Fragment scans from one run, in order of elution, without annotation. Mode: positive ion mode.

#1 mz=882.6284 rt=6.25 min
(428.0988, 100)|(736.3591, 68)|(429.0916, 35)|(737.3661, 26)|(590.2462, 18)|(410.0685, 17)|(411.0918, 6)|(392.1491, 6)|(738.3151, 5)|(284.1635, 4)

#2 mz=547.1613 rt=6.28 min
(529.1469, 100)|(530.0563, 90)|(454.9799, 68)|(531.0533, 53)|(527.0850, 52)|(487.9112, 42)|(510.9517, 31)|(228.9283, 26)|(452.9859, 24)|(172.9906, 24)|(320.1158, 23)|(472.0865, 22)|(308.9299, 22)|(439.0530, 21)|(281.1468, 21)|(515.0259, 20)|(440.9594, 20)|(457.0605, 19)|(330.0529, 18)|(410.9302, 18)|(298.8654, 17)|(278.2213, 16)|(293.9282, 16)|(309.8792, 16)|(436.1118, 16)|(192.0218, 15)|(335.0215, 15)|(416.9900, 14)

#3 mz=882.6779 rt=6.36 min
(405.0407, 100)|(427.9982, 29)|(441.0240, 28)|(429.1577, 28)|(423.1283, 27)|(736.3800, 24)|(406.0440, 23)|(863.2878, 23)|(281.0952, 21)|(864.0219, 21)|(395.0515, 18)|(862.7737, 15)|(377.0710, 15)|(865.4155, 13)|(424.0744, 13)|(737.2555, 13)|(845.3282, 12)|(277.0297, 11)|(590.2590, 11)|(440.7344, 11)|(422.7508, 11)|(425.0123, 11)|(404.7480, 10)|(396.0199, 10)|(845.7373, 10)|(839.4034, 9)|(866.4216, 9)|(862.0983, 8)

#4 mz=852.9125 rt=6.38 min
(706.4062, 100)|(707.3904, 70)|(835.2059, 45)|(833.2463, 38)|(708.3782, 37)|(834.2930, 33)|(398.2277, 25)|(771.1168, 17)|(772.8982, 16)|(836.2549, 13)|(399.9286, 12)|(561.3347, 12)|(777.1583, 11)|(655.2408, 11)|(560.2183, 11)|(832.4983, 10)|(806.2042, 10)|(435.0024, 10)|(573.1470, 10)|(805.3007, 9)|(673.8658, 9)|(790.1913, 8)|(835.5175, 8)|(448.0841, 8)|(487.0220, 7)|(393.0182, 7)|(738.9290, 7)|(483.0531, 7)

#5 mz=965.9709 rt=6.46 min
(896.5161, 100)|(877.5272, 59)|(897.4520, 49)|(878.5055, 27)|(898.4628, 14)|(879.4862, 10)|(896.8721, 4)

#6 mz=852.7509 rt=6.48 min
(706.4322, 100)|(707.4014, 72)|(398.0989, 51)|(399.0508, 30)|(708.4044, 28)|(835.2702, 16)|(615.1779, 13)|(833.2310, 13)|(772.0935, 12)|(346.8969, 10)|(830.5223, 10)|(834.2841, 10)|(771.5213, 10)|(662.0841, 10)|(686.4127, 9)|(521.9463, 9)|(770.3627, 9)|(543.1043, 8)|(689.1470, 8)|(378.8736, 8)|(397.8031, 8)|(422.9636, 8)|(561.3234, 8)|(709.9905, 8)|(702.1163, 7)|(376.8862, 7)|(375.0218, 7)|(805.8658, 7)

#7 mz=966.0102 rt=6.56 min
(896.4855, 100)|(877.5385, 63)|(897.4753, 57)|(481.0619, 20)|(946.3310, 19)|(948.2656, 19)|(898.3845, 18)|(495.0862, 18)|(878.5430, 16)|(509.0874, 14)|(947.4136, 13)|(878.3353, 13)|(949.4047, 9)|(493.1473, 9)|(886.0749, 8)|(525.1366, 8)|(477.0300, 8)|(930.3524, 7)|(506.0517, 6)|(930.1180, 6)|(931.4607, 6)|(947.0536, 6)|(901.4798, 6)|(527.0767, 5)|(505.8039, 5)|(576.1178, 5)|(481.9868, 5)|(526.1802, 5)

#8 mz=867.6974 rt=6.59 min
(849.3953, 100)|(850.3975, 44)|(720.4116, 14)|(395.0564, 12)|(413.0879, 11)|(831.2816, 10)|(848.4474, 9)|(721.3555, 9)|(832.3061, 7)|(396.0760, 7)|(412.1024, 6)|(358.9725, 6)|(830.3019, 6)|(292.8900, 5)|(376.9930, 5)|(394.1852, 5)|(833.4129, 5)|(849.9012, 4)|(822.2192, 4)|(836.2623, 4)|(739.7096, 4)|(574.2083, 4)|(467.1701, 4)|(251.0049, 4)|(766.1255, 3)|(510.9913, 3)|(786.2965, 3)|(502.0610, 3)

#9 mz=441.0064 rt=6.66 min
(387.0710, 100)|(420.9976, 55)|(423.0508, 49)|(310.9932, 31)|(388.0016, 30)|(188.9672, 23)|(405.0410, 19)|(369.0341, 16)|(422.0660, 16)|(264.9888, 14)|(281.0286, 14)|(393.1086, 11)|(185.0218, 11)|(282.9630, 11)|(345.0214, 10)|(267.0046, 10)|(317.1648, 10)|(283.9645, 10)|(249.0645, 10)|(403.0047, 9)|(318.0555, 9)|(251.0468, 9)|(340.9427, 9)|(421.1762, 9)|(171.0490, 9)|(424.1497, 8)|(363.1395, 8)|(246.9906, 8)

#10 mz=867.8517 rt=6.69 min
(849.4191, 100)|(850.4005, 46)|(413.1610, 29)|(394.9146, 24)|(377.0663, 20)|(575.2350, 18)|(414.1024, 18)|(396.1320, 16)|(787.3281, 15)|(281.0037, 15)|(848.3278, 14)|(721.4054, 13)|(707.3246, 13)|(851.2652, 11)|(479.1107, 11)|(345.0221, 11)|(412.1561, 10)|(378.0368, 10)|(847.0535, 9)|(426.9597, 9)|(850.0110, 9)|(541.0302, 9)|(495.9282, 9)|(684.2789, 9)|(477.1156, 9)|(847.8558, 8)|(831.9992, 8)|(807.8352, 7)

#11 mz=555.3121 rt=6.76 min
(347.9918, 100)|(347.0072, 96)|(473.9268, 49)|(473.0257, 45)|(474.1208, 30)|(536.1267, 22)|(346.7460, 20)|(473.3233, 17)|(472.1981, 17)|(508.9705, 12)|(531.4598, 11)|(406.8343, 10)|(457.0323, 9)|(203.8968, 9)|(471.9679, 9)|(496.0221, 9)|(475.9609, 8)|(349.0193, 8)|(422.0533, 8)|(426.9336, 8)|(299.0844, 8)|(319.0530, 8)|(535.0456, 7)|(537.2073, 7)|(422.4308, 7)|(498.8969, 7)|(191.9680, 7)|(472.7674, 6)

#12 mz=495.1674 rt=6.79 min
(477.0455, 100)|(387.0134, 59)|(410.9645, 16)|(478.1382, 14)|(476.2039, 13)|(276.9282, 11)|(437.9930, 10)|(479.2773, 10)|(475.1922, 8)|(446.0844, 8)|(467.0530, 8)|(479.0218, 7)|(450.1440, 7)|(322.9905, 7)|(237.8343, 7)|(306.1471, 7)|(431.1154, 7)|(388.9905, 7)|(324.9905, 6)|(441.1796, 6)|(447.3653, 6)|(400.9904, 6)|(437.0103, 5)|(318.9602, 5)|(387.9264, 5)|(425.0674, 5)|(398.1156, 5)|(443.1152, 5)

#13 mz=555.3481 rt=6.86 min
(472.0819, 100)|(477.1107, 76)|(436.9284, 71)|(522.0139, 70)|(503.1159, 68)|(473.8857, 65)|(466.9836, 61)|(170.9594, 61)|(352.1418, 60)|(524.1154, 60)|(459.0580, 60)|(472.7487, 55)|(400.9275, 53)|(173.0530, 53)|(538.2015, 49)|(337.8969, 48)|(427.0535, 48)|(346.9642, 47)|(523.1470, 44)|(514.0858, 44)|(276.9278, 43)|(484.8344, 43)|(296.9905, 43)|(299.1782, 41)|(509.9907, 40)|(421.0530, 39)|(492.0844, 38)|(294.9909, 37)

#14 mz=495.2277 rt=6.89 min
(478.9951, 100)|(477.0694, 62)|(478.0602, 48)|(475.1717, 34)|(479.1837, 28)|(439.0519, 23)|(476.1852, 23)|(394.9261, 21)|(461.0423, 20)|(423.0152, 20)|(310.1189, 18)|(298.9595, 15)|(300.0223, 15)|(457.9641, 15)|(421.9596, 14)|(367.0472, 12)|(403.0720, 11)|(412.8341, 10)|(259.1466, 10)|(238.8650, 10)|(188.8957, 8)|(321.0219, 8)|(267.9037, 8)|(253.9282, 8)|(330.1155, 8)|(466.8956, 8)|(459.1161, 7)|(405.1154, 7)

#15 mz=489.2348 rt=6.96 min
(471.0545, 100)|(453.0355, 57)|(472.0543, 42)|(435.0510, 25)|(470.1842, 24)|(453.9923, 18)|(418.9916, 16)|(356.9594, 12)|(285.0446, 10)|(312.0562, 9)|(425.0218, 8)|(469.0771, 8)|(361.9966, 6)|(400.0345, 6)|(312.8705, 6)|(375.9696, 6)|(349.0154, 6)|(142.0217, 5)|(294.0814, 5)|(234.9470, 5)|(382.8413, 5)|(334.8658, 5)|(442.9532, 5)|(229.0066, 5)|(433.1160, 5)|(195.1511, 5)|(283.2719, 5)|(435.9645, 4)

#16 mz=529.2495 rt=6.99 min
(511.0052, 100)|(510.0692, 67)|(512.1160, 57)|(509.0873, 55)|(375.3983, 36)|(501.1132, 35)|(496.9301, 29)|(513.2897, 26)|(446.9846, 25)|(467.0675, 23)|(511.1524, 20)|(472.0535, 18)|(274.7410, 17)|(410.0858, 17)|(389.8679, 16)|(434.9359, 16)|(492.1504, 15)|(453.0201, 15)|(454.8211, 15)|(471.5231, 15)|(341.0140, 14)|(246.0223, 12)|(367.1778, 12)|(426.1176, 12)|(305.9908, 12)|(470.1779, 11)|(386.8387, 11)|(394.0549, 11)

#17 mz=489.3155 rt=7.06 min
(471.0563, 100)|(453.1174, 36)|(472.0004, 29)|(442.1158, 15)|(469.1193, 14)|(454.0548, 13)|(470.0301, 11)|(218.8657, 11)|(366.1469, 11)|(330.9173, 11)|(217.0088, 10)|(392.1473, 10)|(428.2151, 10)|(470.2761, 8)|(215.0370, 8)|(439.2782, 8)|(276.9281, 8)|(247.9594, 8)|(434.8958, 7)|(274.9594, 7)|(290.0221, 7)|(425.0160, 7)|(297.9908, 7)|(391.1508, 7)|(390.8342, 7)|(456.9945, 7)|(449.0009, 6)|(426.1169, 6)

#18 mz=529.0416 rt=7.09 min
(508.9992, 100)|(511.0305, 98)|(510.0422, 90)|(512.0846, 76)|(509.1868, 58)|(470.9262, 53)|(494.9958, 52)|(511.1978, 51)|(428.9908, 40)|(481.0218, 38)|(510.2641, 36)|(468.9895, 36)|(513.0740, 35)|(467.9954, 33)|(399.9718, 31)|(465.0360, 27)|(431.9283, 27)|(352.9923, 24)|(412.9280, 23)|(447.1261, 22)|(423.9907, 21)|(496.9592, 20)|(474.2177, 20)|(466.0219, 20)|(491.0846, 20)|(426.8794, 20)|(467.0223, 19)|(452.0530, 18)

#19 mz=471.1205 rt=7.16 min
(453.0485, 100)|(422.9820, 74)|(435.0285, 66)|(454.0095, 37)|(423.9793, 25)|(450.9995, 18)|(427.0708, 17)|(452.0502, 17)|(436.1131, 17)|(417.0144, 14)|(318.0855, 13)|(407.9981, 13)|(233.0491, 11)|(425.0172, 11)|(296.0758, 11)|(173.0428, 10)|(288.9076, 10)|(247.0660, 10)|(253.0021, 10)|(185.0550, 10)|(210.9862, 10)|(192.9854, 10)|(435.9374, 9)|(405.0064, 9)|(407.0826, 9)|(388.9137, 9)|(299.0512, 9)|(405.9608, 9)

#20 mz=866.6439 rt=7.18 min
(412.1552, 100)|(821.3712, 94)|(847.2825, 53)|(720.3583, 44)|(822.3755, 43)|(849.4260, 38)|(517.0390, 28)|(848.4032, 18)|(516.0906, 18)|(413.0836, 17)|(406.9467, 17)|(498.9936, 16)|(830.2778, 16)|(518.0373, 15)|(481.1042, 15)|(805.2777, 13)|(377.0835, 13)|(849.0262, 12)|(846.8032, 12)|(786.3291, 12)|(497.1178, 12)|(478.9859, 11)|(574.2438, 11)|(721.2158, 10)|(519.0251, 10)|(829.2837, 9)|(394.1403, 9)|(673.9054, 9)

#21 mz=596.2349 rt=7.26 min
(568.1780, 100)|(578.1954, 88)|(552.1366, 77)|(569.2216, 47)|(576.2574, 45)|(289.0611, 44)|(524.9906, 37)|(577.1475, 35)|(550.1129, 35)|(411.0678, 33)|(187.0844, 28)|(270.9937, 27)|(534.0765, 24)|(428.9868, 23)|(524.1412, 22)|(195.0220, 21)|(169.0154, 20)|(561.1523, 19)|(579.1689, 18)|(536.1630, 18)|(530.9597, 16)|(449.0243, 16)|(305.9187, 15)|(439.0843, 15)|(553.1254, 14)|(323.1153, 14)|(374.9281, 14)|(559.1917, 14)

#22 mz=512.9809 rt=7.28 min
(496.1524, 100)|(493.1145, 98)|(495.0181, 65)|(493.9540, 58)|(494.1204, 27)|(480.9594, 20)|(365.9320, 19)|(478.1447, 14)|(334.9432, 13)|(202.9284, 12)|(452.8846, 11)|(467.0024, 11)|(369.0424, 11)|(244.7719, 11)|(486.2100, 10)|(287.0222, 10)|(316.9921, 9)|(387.0137, 9)|(415.0007, 9)|(495.1780, 8)|(180.9829, 8)|(374.0728, 8)|(208.8967, 8)|(448.9507, 8)|(449.1600, 7)|(262.9907, 7)|(348.0006, 7)|(422.1779, 7)

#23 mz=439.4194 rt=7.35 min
(421.0356, 100)|(403.0415, 36)|(422.0351, 30)|(355.0447, 21)|(419.0067, 15)|(189.0009, 12)|(150.9778, 11)|(419.9475, 11)|(278.9725, 11)|(350.9550, 11)|(368.9547, 10)|(202.9865, 9)|(225.0217, 9)|(263.0031, 8)|(239.0154, 8)|(298.9499, 8)|(269.0145, 7)|(281.0451, 7)|(333.0164, 7)|(391.0741, 7)|(306.9562, 7)|(283.0620, 7)|(404.0378, 7)|(342.9448, 6)|(241.1167, 6)|(357.0385, 6)|(309.0158, 6)|(341.0455, 6)

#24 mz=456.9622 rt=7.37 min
(419.0160, 100)|(439.0481, 91)|(420.0377, 50)|(313.0356, 45)|(437.0497, 40)|(409.0315, 28)|(440.0393, 23)|(421.0261, 21)|(438.0634, 15)|(330.9800, 13)|(228.9354, 13)|(391.0482, 10)|(411.0822, 10)|(348.9336, 10)|(410.1288, 8)|(393.0148, 8)|(350.0125, 8)|(314.9507, 7)|(285.0618, 7)|(367.0099, 7)|(283.0020, 6)|(186.9789, 6)|(314.0367, 6)|(281.1040, 6)|(211.0769, 5)|(395.1038, 5)|(373.1063, 5)|(175.0115, 5)

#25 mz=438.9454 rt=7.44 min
(421.0077, 100)|(419.0671, 62)|(408.9750, 55)|(403.0976, 43)|(422.0888, 33)|(277.0191, 33)|(420.0079, 30)|(375.0999, 29)|(258.9902, 28)|(283.0314, 28)|(281.0583, 26)|(309.1145, 24)|(291.0082, 24)|(266.9717, 22)|(248.9709, 21)|(286.9731, 20)|(302.8853, 20)|(314.9722, 19)|(212.9853, 18)|(391.0808, 17)|(351.0683, 17)|(188.9862, 16)|(243.0218, 15)|(329.2083, 15)|(308.8400, 15)|(293.0660, 15)|(393.0378, 15)|(383.0039, 15)

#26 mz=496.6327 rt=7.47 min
(479.1412, 100)|(480.0846, 61)|(371.0580, 45)|(412.9565, 22)|(478.0967, 20)|(351.0840, 19)|(435.0532, 16)|(461.2130, 16)|(440.8969, 15)|(476.9293, 15)|(368.9997, 14)|(464.9932, 13)|(467.1351, 13)|(425.0218, 12)|(418.0218, 12)|(313.0021, 11)|(452.9301, 11)|(192.9593, 11)|(463.0858, 11)|(339.0219, 11)|(356.0218, 10)|(371.9166, 10)|(370.0217, 9)|(422.9013, 9)|(448.0223, 8)|(450.1793, 8)|(451.0274, 8)|(336.9302, 8)

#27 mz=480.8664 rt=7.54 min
(464.1325, 100)|(463.0245, 79)|(460.9501, 51)|(462.0228, 49)|(445.0530, 37)|(281.0387, 35)|(318.9630, 32)|(461.1067, 28)|(425.0842, 27)|(388.0532, 26)|(393.0245, 25)|(479.0841, 20)|(238.2112, 20)|(335.3033, 19)|(444.0294, 18)|(340.0199, 18)|(404.9904, 18)|(344.0531, 17)|(417.9993, 17)|(443.0294, 17)|(242.8968, 16)|(250.9903, 15)|(437.9723, 15)|(466.6800, 15)|(423.9749, 14)|(319.9619, 14)|(297.8344, 13)|(365.9589, 13)

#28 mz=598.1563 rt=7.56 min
(449.9913, 100)|(581.0024, 49)|(580.1731, 44)|(321.1007, 41)|(556.0218, 36)|(581.2549, 32)|(568.1667, 29)|(579.0478, 26)|(556.3710, 26)|(466.0168, 25)|(578.2969, 22)|(579.3165, 21)|(493.1159, 21)|(550.3350, 19)|(451.0563, 18)|(452.1110, 18)|(380.9281, 15)|(274.9907, 14)|(561.1288, 14)|(430.9290, 14)|(426.9876, 14)|(552.3279, 14)|(468.1062, 14)|(410.9288, 13)|(528.0219, 13)|(289.9279, 13)|(442.1157, 13)|(567.3600, 13)

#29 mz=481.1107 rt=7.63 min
(463.0963, 100)|(461.0415, 92)|(462.0039, 47)|(464.0271, 43)|(465.1301, 25)|(148.8969, 18)|(402.9977, 18)|(436.1491, 16)|(442.9598, 15)|(271.1468, 14)|(444.9593, 13)|(403.1500, 13)|(417.0363, 13)|(434.9997, 12)|(421.0533, 12)|(338.0218, 12)|(366.0223, 11)|(422.9919, 11)|(443.9647, 10)|(438.1782, 10)|(380.8052, 10)|(395.2411, 9)|(461.2050, 9)|(393.0532, 9)|(241.0220, 9)|(296.8968, 8)|(433.9613, 7)|(303.1158, 7)

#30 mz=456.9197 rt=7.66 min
(439.0181, 100)|(437.0638, 100)|(421.0911, 41)|(419.0144, 38)|(411.0677, 30)|(438.1009, 30)|(393.0354, 22)|(439.9673, 22)|(420.1098, 21)|(256.9871, 13)|(400.9576, 11)|(379.1025, 10)|(283.0135, 10)|(229.1414, 9)|(402.9808, 9)|(248.9984, 9)|(341.1235, 8)|(208.9386, 7)|(312.9412, 7)|(438.4433, 7)|(422.0240, 7)|(314.9400, 7)|(391.0565, 7)|(166.0223, 7)|(292.9459, 7)|(315.9626, 7)|(298.1148, 6)|(295.9950, 6)

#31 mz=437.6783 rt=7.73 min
(302.8805, 100)|(421.0053, 58)|(419.0324, 52)|(282.9703, 22)|(280.9236, 22)|(196.9375, 21)|(393.0868, 19)|(262.9910, 18)|(254.9836, 16)|(264.9233, 15)|(305.0157, 14)|(284.9641, 11)|(228.9669, 11)|(420.1174, 11)|(363.0753, 11)|(401.1027, 11)|(210.9405, 10)|(360.9736, 10)|(402.9947, 10)|(188.8737, 10)|(303.9598, 10)|(240.8831, 10)|(268.9826, 9)|(403.1499, 8)|(250.9823, 8)|(366.9358, 8)|(350.9797, 7)|(384.9029, 7)

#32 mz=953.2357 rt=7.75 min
(888.3157, 100)|(436.9643, 77)|(495.0734, 76)|(889.2779, 68)|(933.3325, 68)|(539.1207, 61)|(935.4263, 58)|(538.0410, 50)|(936.3143, 40)|(536.9050, 39)|(479.0656, 34)|(537.1812, 33)|(917.4391, 33)|(934.4834, 33)|(890.2554, 31)|(493.0687, 31)|(934.2289, 31)|(891.1635, 22)|(452.9567, 21)|(481.0244, 21)|(916.1798, 21)|(478.0534, 19)|(497.1265, 18)|(916.4291, 18)|(807.8901, 17)|(819.2013, 17)|(936.5511, 17)|(536.0007, 17)

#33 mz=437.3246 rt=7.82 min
(302.9369, 100)|(283.9951, 73)|(417.0196, 66)|(280.9816, 57)|(278.9395, 45)|(389.0198, 44)|(285.0084, 38)|(279.9288, 33)|(419.1008, 31)|(264.9638, 23)|(281.9330, 23)|(214.9817, 22)|(229.0111, 22)|(360.9241, 21)|(399.0717, 21)|(391.0534, 18)|(239.0514, 17)|(282.9868, 17)|(250.9708, 17)|(188.9252, 16)|(421.0882, 16)|(403.0401, 15)|(230.9611, 14)|(254.0318, 13)|(362.9540, 13)|(240.9241, 12)|(255.0063, 11)|(352.8814, 11)

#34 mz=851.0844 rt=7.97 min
(833.2484, 100)|(834.3085, 98)|(436.9548, 94)|(522.0514, 71)|(832.2820, 70)|(831.2880, 51)|(706.4539, 50)|(816.3614, 46)|(522.9811, 43)|(318.1279, 38)|(707.3256, 20)|(814.2324, 19)|(713.1562, 18)|(523.9708, 15)|(788.3878, 15)|(831.4902, 14)|(364.9335, 14)|(761.3054, 13)|(815.2460, 13)|(791.1902, 13)|(532.0322, 12)|(492.9647, 12)|(798.1781, 12)|(319.0909, 11)|(491.9409, 11)|(766.8665, 10)|(479.0783, 10)|(813.6288, 10)

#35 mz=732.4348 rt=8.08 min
(318.1370, 100)|(713.2775, 32)|(715.3447, 20)|(714.9780, 18)|(714.3666, 11)|(319.1212, 10)|(716.0865, 8)|(695.1850, 8)|(437.0631, 8)|(698.3425, 6)|(581.4302, 6)|(630.1799, 6)|(712.2521, 6)|(289.0227, 6)|(699.9280, 6)|(696.3347, 6)|(497.0065, 6)|(714.1525, 6)|(716.2524, 6)|(374.9595, 5)|(368.7718, 5)|(282.1964, 5)|(651.1740, 5)|(645.0246, 5)|(583.3331, 5)|(660.1780, 5)|(712.9910, 5)|(615.2404, 5)

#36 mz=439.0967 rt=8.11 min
(420.9811, 100)|(419.0706, 64)|(302.9246, 53)|(285.0136, 36)|(421.9817, 34)|(421.2418, 22)|(419.9590, 20)|(403.0360, 19)|(381.0312, 18)|(161.0912, 18)|(393.1393, 17)|(188.9964, 16)|(186.9414, 15)|(401.0539, 15)|(402.1311, 14)|(214.9804, 14)|(403.9990, 12)|(280.9182, 11)|(303.9625, 11)|(163.0972, 10)|(390.9974, 10)|(226.9247, 10)|(283.0202, 10)|(263.0077, 9)|(284.0241, 9)|(422.1304, 8)|(334.9999, 8)|(375.9482, 8)

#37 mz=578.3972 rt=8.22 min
(550.1195, 100)|(559.1285, 78)|(303.1155, 71)|(431.9749, 62)|(560.3990, 57)|(561.1184, 55)|(493.1005, 54)|(522.2532, 48)|(346.0529, 47)|(468.1703, 37)|(344.8551, 36)|(551.1057, 35)|(328.9906, 33)|(531.0985, 30)|(458.9219, 28)|(353.0467, 24)|(531.9989, 24)|(270.9824, 24)|(438.0369, 24)|(406.0531, 23)|(532.3048, 21)|(509.0173, 21)|(189.1156, 20)|(347.1424, 20)|(558.0533, 19)|(400.0530, 19)|(560.1000, 19)|(451.1403, 19)

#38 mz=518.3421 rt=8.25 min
(500.1281, 100)|(183.9485, 84)|(501.1158, 29)|(434.9678, 20)|(401.1023, 10)|(499.1602, 10)|(330.9072, 9)|(356.1096, 8)|(485.0867, 8)|(429.0128, 6)|(405.9284, 6)|(426.1467, 5)|(502.0362, 5)|(314.9906, 5)|(482.0849, 5)|(376.8343, 4)|(433.2719, 4)|(442.0536, 4)|(335.0529, 4)|(483.1792, 4)|(442.7719, 4)|(433.4989, 3)|(346.9975, 3)|(234.9591, 3)|(454.0838, 3)|(453.1469, 3)

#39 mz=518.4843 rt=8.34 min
(500.2115, 100)|(183.9467, 49)|(484.2375, 12)|(501.2621, 11)|(501.0553, 11)|(476.9908, 10)|(469.0952, 10)|(481.1762, 9)|(364.8541, 8)|(499.1780, 8)|(315.1784, 7)|(219.0262, 7)|(276.9285, 7)|(199.0527, 7)|(434.9906, 7)|(461.3029, 7)|(457.0228, 6)|(194.0535, 6)|(489.8968, 6)|(407.8341, 6)|(457.4601, 6)|(332.9908, 5)|(402.1626, 5)|(251.9594, 5)|(435.2485, 5)|(327.9453, 5)|(224.9283, 5)|(286.8638, 5)

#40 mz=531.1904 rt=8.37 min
(511.1896, 100)|(514.1920, 73)|(512.1718, 37)|(512.9726, 21)|(494.2152, 21)|(469.6781, 18)|(476.9648, 17)|(454.9631, 16)|(270.0905, 14)|(371.1156, 12)|(513.1703, 12)|(198.0222, 11)|(241.8345, 11)|(308.9754, 10)|(251.0738, 10)|(345.8993, 9)|(264.9282, 9)|(472.9600, 9)|(450.9281, 9)|(436.0240, 9)|(495.3766, 8)|(405.8655, 8)|(385.9281, 8)|(460.0849, 8)|(319.0536, 8)|(497.0849, 8)|(431.2943, 8)|(500.1992, 8)

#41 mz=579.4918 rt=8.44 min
(493.0616, 100)|(432.0350, 57)|(345.9756, 56)|(303.0370, 48)|(562.1141, 39)|(551.3085, 37)|(561.1038, 35)|(552.2588, 29)|(560.1969, 26)|(563.0303, 25)|(252.9925, 21)|(448.0734, 19)|(438.9921, 19)|(432.9688, 18)|(307.1785, 17)|(283.0220, 17)|(493.9981, 16)|(426.0523, 16)|(388.0530, 15)|(415.0461, 14)|(346.9282, 13)|(423.0842, 12)|(433.9919, 12)|(562.2488, 12)|(374.0843, 11)|(354.9592, 11)|(464.9904, 11)|(505.1718, 11)

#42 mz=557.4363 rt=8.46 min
(496.2576, 100)|(410.0302, 60)|(540.2035, 59)|(523.1203, 57)|(539.9647, 57)|(427.0574, 41)|(387.0726, 39)|(179.9807, 38)|(180.9592, 33)|(511.0424, 32)|(458.0656, 31)|(538.0010, 30)|(450.2094, 28)|(476.1156, 27)|(458.8973, 27)|(456.9599, 27)|(328.9432, 26)|(255.1155, 26)|(460.1617, 25)|(541.1462, 25)|(267.0531, 24)|(538.4314, 23)|(526.3340, 22)|(425.1871, 22)|(361.9595, 22)|(430.9191, 22)|(497.0535, 21)|(512.0451, 21)

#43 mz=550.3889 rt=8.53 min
(532.1479, 100)|(452.0869, 62)|(504.1361, 61)|(486.1459, 59)|(496.1566, 56)|(453.2013, 49)|(478.0688, 45)|(514.2057, 44)|(470.0423, 43)|(437.9695, 40)|(533.1887, 35)|(407.9473, 35)|(327.9548, 31)|(391.9839, 28)|(389.9762, 26)|(436.0616, 25)|(191.8656, 25)|(470.2198, 25)|(393.0431, 25)|(515.1465, 24)|(310.0264, 24)|(534.2238, 22)|(297.0130, 21)|(435.1173, 21)|(531.0590, 20)|(409.0851, 20)|(362.9223, 20)|(438.9695, 19)

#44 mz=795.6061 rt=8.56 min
(776.3537, 100)|(777.3526, 63)|(778.3419, 47)|(349.9746, 36)|(480.9932, 33)|(779.4717, 30)|(779.3047, 28)|(759.2862, 28)|(355.0765, 28)|(497.3308, 28)|(757.9951, 27)|(713.2370, 27)|(749.2872, 24)|(777.7582, 24)|(677.3045, 22)|(332.9731, 22)|(529.0103, 21)|(351.9615, 20)|(482.8655, 20)|(736.1070, 20)|(751.2678, 19)|(720.3359, 19)|(620.1827, 19)|(498.0090, 19)|(776.5504, 19)|(683.4594, 19)|(596.5222, 18)|(699.1469, 18)

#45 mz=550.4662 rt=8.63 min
(532.3962, 100)|(531.3044, 28)|(349.0158, 16)|(453.0320, 15)|(317.9905, 14)|(533.1391, 13)|(533.3873, 11)|(350.1782, 10)|(427.2092, 9)|(217.1783, 8)|(228.0528, 8)|(399.0843, 8)|(531.9305, 8)|(366.0605, 7)|(463.1181, 7)|(224.9360, 7)|(469.9936, 7)|(534.3485, 7)|(504.4947, 7)|(489.0134, 7)|(478.1119, 6)|(492.0219, 6)|(530.1914, 6)|(531.5430, 6)|(461.3029, 6)|(469.0256, 6)|(437.9751, 6)|(480.1868, 6)

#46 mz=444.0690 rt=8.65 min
(425.0837, 100)|(188.0013, 61)|(426.1345, 53)|(423.9999, 27)|(300.0071, 17)|(206.9881, 17)|(408.0087, 15)|(283.1985, 14)|(427.0484, 14)|(407.0669, 14)|(283.9652, 12)|(389.0954, 11)|(170.0417, 11)|(409.1975, 9)|(397.1422, 8)|(285.9700, 8)|(284.8868, 8)|(424.1766, 8)|(326.1470, 7)|(260.9521, 7)|(282.2303, 7)|(325.2407, 7)|(265.0255, 7)|(285.0887, 7)|(330.0870, 7)|(263.0837, 6)|(267.0684, 6)|(406.7282, 6)

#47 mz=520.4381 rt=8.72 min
(183.9697, 100)|(502.1623, 84)|(503.1423, 24)|(184.9645, 4)

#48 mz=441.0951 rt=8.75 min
(423.0423, 100)|(421.0347, 37)|(405.0411, 28)|(285.0687, 26)|(395.0995, 23)|(280.9733, 19)|(403.0625, 17)|(424.0221, 15)|(406.0902, 13)|(267.0296, 11)|(282.9616, 9)|(284.0914, 9)|(335.0474, 9)|(325.0189, 8)|(422.0529, 8)|(230.9002, 7)|(285.8851, 7)|(399.1470, 6)|(394.0686, 6)|(327.0902, 6)|(222.9604, 6)|(336.0371, 6)|(172.9901, 6)|(365.0542, 6)|(269.0386, 6)|(225.0437, 6)|(283.1058, 6)|(160.9072, 6)

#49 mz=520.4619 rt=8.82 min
(183.9476, 100)|(502.1620, 54)|(503.1587, 24)|(501.1052, 7)|(504.1204, 6)|(436.8794, 5)|(348.9602, 3)|(184.9673, 3)

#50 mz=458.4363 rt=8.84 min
(202.0057, 100)|(426.0729, 45)|(396.0810, 41)|(439.0944, 41)|(440.1078, 33)|(422.1252, 16)|(184.0289, 15)|(441.2441, 13)|(300.1187, 12)|(315.0680, 10)|(427.1694, 10)|(203.0601, 9)|(397.0982, 9)|(421.0458, 7)|(440.9109, 7)|(393.1267, 6)|(426.4272, 6)|(245.0838, 5)|(410.9992, 5)|(423.1856, 5)|(213.0310, 4)|(199.0008, 4)|(282.0570, 4)|(315.9281, 4)|(214.9135, 4)|(305.0273, 4)|(378.8031, 4)|(283.0386, 4)

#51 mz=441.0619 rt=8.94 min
(423.0516, 100)|(283.0009, 54)|(405.0464, 33)|(424.1129, 30)|(284.9974, 30)|(395.0813, 27)|(421.0665, 24)|(311.0287, 18)|(277.0737, 17)|(284.0224, 17)|(421.9771, 12)|(406.0359, 11)|(396.1114, 11)|(382.9657, 11)|(403.1006, 10)|(339.0391, 10)|(367.0447, 9)|(324.9235, 9)|(173.0337, 9)|(377.1273, 9)|(268.9726, 8)|(313.0168, 8)|(191.0726, 8)|(365.0637, 8)|(370.0644, 7)|(323.0369, 7)|(281.0078, 7)|(349.1143, 6)

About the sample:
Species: Fungi
MS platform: amaZon X
Preparation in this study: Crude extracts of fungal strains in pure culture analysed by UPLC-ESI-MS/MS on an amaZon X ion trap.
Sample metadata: material: crude extract of pure fungal culture; setting: root endosphere isolate; method: UPLC-ESI-MS/MS, amaZon X
Project: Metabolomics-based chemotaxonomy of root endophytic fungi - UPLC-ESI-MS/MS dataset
